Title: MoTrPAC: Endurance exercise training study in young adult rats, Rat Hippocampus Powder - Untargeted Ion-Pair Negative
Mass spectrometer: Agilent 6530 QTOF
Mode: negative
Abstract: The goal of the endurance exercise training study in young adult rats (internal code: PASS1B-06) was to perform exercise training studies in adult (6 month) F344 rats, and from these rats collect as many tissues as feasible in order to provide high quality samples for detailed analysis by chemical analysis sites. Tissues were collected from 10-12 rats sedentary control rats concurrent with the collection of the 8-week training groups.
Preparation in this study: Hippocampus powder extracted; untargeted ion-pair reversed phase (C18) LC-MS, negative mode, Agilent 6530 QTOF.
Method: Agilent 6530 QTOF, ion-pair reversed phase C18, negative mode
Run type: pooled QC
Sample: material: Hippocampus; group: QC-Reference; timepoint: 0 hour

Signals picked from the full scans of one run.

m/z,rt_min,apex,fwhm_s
656.971,7.58,1.1e3,12
392.964,7.58,9.6e2,8
497.007,7.60,1.8e3,11
572.997,7.60,1.6e3,14
514.118,7.60,1.1e3,21
59.015,7.61,3.5e3,49
100.934,7.61,2.2e3,19
572.987,7.61,1.4e3,15
564.989,7.61,1.3e3,4
299.007,7.63,2.5e3,15
299.159,7.63,1.6e3,8
236.971,7.63,1.2e3,15
446.967,7.63,1.1e3,13
778.980,7.63,9.6e2,10
296.184,7.65,2.6e3,16
545.016,7.65,2.4e3,15
372.171,7.65,2.3e3,17
588.006,7.65,2.0e3,13
556.969,7.65,1.9e3,12
524.973,7.65,1.6e3,17
429.014,7.65,1.4e3,15
467.019,7.65,1.4e3,14
704.958,7.65,1.2e3,12
528.970,7.65,1.1e3,9
119.036,7.65,1.1e3,11
378.188,7.66,2.3e3,13
662.988,7.66,2.3e3,13
482.983,7.66,2.2e3,18
551.029,7.66,1.7e3,14
434.952,7.66,1.5e3,11
464.014,7.66,1.3e3,14
400.977,7.66,1.3e3,11
542.191,7.66,1.3e3,15
580.987,7.68,3.9e3,15
454.174,7.68,3.1e3,15
143.991,7.68,2.1e3,15
234.976,7.68,2.0e3,15
578.165,7.68,1.7e3,12
472.147,7.68,1.7e3,14
456.995,7.68,1.6e3,19
606.973,7.68,1.5e3,28
722.953,7.68,1.5e3,13
582.958,7.68,1.2e3,8
584.960,7.68,1.1e3,9
625.944,7.68,1.0e3,11
483.960,7.68,1.0e3,13
618.179,7.68,9.8e2,12
214.182,7.70,4.0e3,15
622.972,7.70,2.3e3,17
390.143,7.70,1.8e3,19
554.147,7.70,1.6e3,14
215.921,7.70,1.4e3,12
660.167,7.70,1.2e3,14
670.981,7.70,1.2e3,9
566.980,7.70,1.1e3,7
752.976,7.70,1.0e3,11
442.970,7.70,9.5e2,10
141.017,7.71,2.7e3,27
522.970,7.71,2.4e3,33
710.992,7.71,2.2e3,15
627.005,7.71,2.0e3,9
425.972,7.71,1.5e3,14
464.990,7.71,1.5e3,11
496.163,7.71,1.4e3,10
518.955,7.71,1.4e3,10
636.152,7.71,1.2e3,12
792.995,7.71,1.1e3,12
646.963,7.71,1.1e3,16
498.933,7.71,1.1e3,12
592.941,7.71,9.5e2,8
469.029,7.73,3.6e3,14
132.924,7.73,3.4e3,33
669.005,7.73,2.8e3,14
598.959,7.73,2.8e3,18
536.176,7.73,2.6e3,13
347.011,7.73,2.4e3,9
460.191,7.73,2.2e3,15
593.019,7.73,1.6e3,18
549.025,7.73,1.4e3,12
416.981,7.73,1.4e3,15
658.938,7.73,1.4e3,15
686.976,7.73,1.3e3,10
604.973,7.75,2.9e3,12
511.017,7.75,2.7e3,27
628.991,7.75,2.6e3,27
546.990,7.75,2.4e3,16
698.945,7.75,1.3e3,8
746.963,7.75,1.3e3,12
640.958,7.75,1.3e3,11
490.157,7.75,1.1e3,21
223.020,7.75,1.1e3,10
713.969,7.75,9.6e2,10
387.026,7.76,4.0e3,15
704.974,7.76,1.8e3,14
589.975,7.78,1.5e3,15
576.935,7.78,1.3e3,16
390.000,7.78,1.1e3,5
475.122,7.78,1.1e3,17
786.980,7.78,1.1e3,15
457.148,7.78,1.0e3,14
383.983,7.78,1.0e3,11
568.973,7.78,1.0e3,14
507.977,7.80,2.0e3,14
465.988,7.80,1.3e3,16
182.880,7.85,3.6e3,7
352.129,7.86,1.8e3,4
170.910,7.86,1.3e3,5
184.877,7.86,1.1e3,7
167.932,7.90,2.2e3,6
428.972,7.90,1.6e3,5
408.007,7.93,3.6e3,8
420.998,7.93,1.7e3,7
993.082,7.93,1.6e3,6
1015.065,7.93,1.4e3,6
427.015,7.93,1.2e3,6
691.028,7.93,1.1e3,5
345.010,7.95,2.7e3,6
754.024,7.95,1.7e3,6
405.033,7.95,1.5e3,9
492.983,7.95,1.1e3,7
429.990,7.95,1.0e3,8
502.999,7.95,9.6e2,11
524.983,7.96,1.2e3,4
671.074,8.01,1.8e3,7
686.086,8.03,1.3e3,8
347.040,8.04,3.7e3,7
710.097,8.04,3.2e3,6
362.050,8.04,2.2e3,9
732.078,8.04,1.8e3,6
725.107,8.06,2.0e3,6
695.086,8.06,1.6e3,5
143.992,8.06,1.3e3,23
532.005,8.06,1.0e3,5
747.092,8.08,1.4e3,5
432.016,8.08,1.2e3,10
141.017,8.08,1.1e3,15
447.028,8.09,1.6e3,8
601.930,8.14,9.8e2,7
161.914,8.14,9.5e2,24
425.972,8.16,9.8e2,33
545.014,8.18,1.3e3,14
219.978,8.18,1.2e3,6
465.988,8.19,1.5e3,16
472.003,8.21,9.7e2,25
116.928,8.34,1.8e3,15
822.060,8.53,2.8e3,8
600.988,8.53,2.3e3,10
690.032,8.53,1.5e3,8
617.021,8.53,1.3e3,10
693.007,8.53,1.2e3,7
772.033,8.53,1.1e3,10
1077.181,8.54,3.8e3,7
504.046,8.54,3.7e3,8
813.071,8.54,3.5e3,8
535.018,8.54,3.5e3,8
791.087,8.54,3.0e3,7
587.148,8.54,2.9e3,5
707.136,8.54,2.6e3,7
816.044,8.54,2.6e3,8
453.015,8.54,2.3e3,9
1118.084,8.54,2.1e3,5
1096.101,8.54,2.1e3,5
970.033,8.54,2.0e3,9
507.019,8.54,1.5e3,9
964.017,8.54,1.4e3,9
835.056,8.54,1.4e3,8
509.994,8.54,1.3e3,8
942.112,8.54,1.3e3,5
1073.659,8.54,1.2e3,4
749.038,8.54,1.2e3,6
1122.095,8.54,1.1e3,7
1191.103,8.54,1.1e3,9
1081.637,8.54,1.0e3,4
696.048,8.54,1.0e3,11
838.029,8.54,1.0e3,7
546.974,8.54,9.8e2,5
1099.162,8.56,3.5e3,5
794.061,8.56,3.4e3,6
368.038,8.56,3.3e3,6
444.026,8.56,3.3e3,8
730.120,8.56,3.2e3,6
1163.104,8.56,3.1e3,7
1100.115,8.56,3.0e3,6
819.085,8.56,2.6e3,7
1185.090,8.56,2.5e3,7
446.991,8.56,2.4e3,7
797.104,8.56,2.2e3,6
614.046,8.56,2.2e3,9
1062.668,8.56,2.1e3,5
461.996,8.56,2.0e3,8
1073.155,8.56,2.0e3,5
537.992,8.56,1.6e3,9
218.103,8.56,1.5e3,5
544.001,8.56,1.5e3,8
586.047,8.56,1.4e3,10
594.972,8.56,1.2e3,11
895.068,8.56,1.2e3,5
815.028,8.56,1.2e3,8
447.985,8.56,1.1e3,5
1128.113,8.56,1.1e3,7
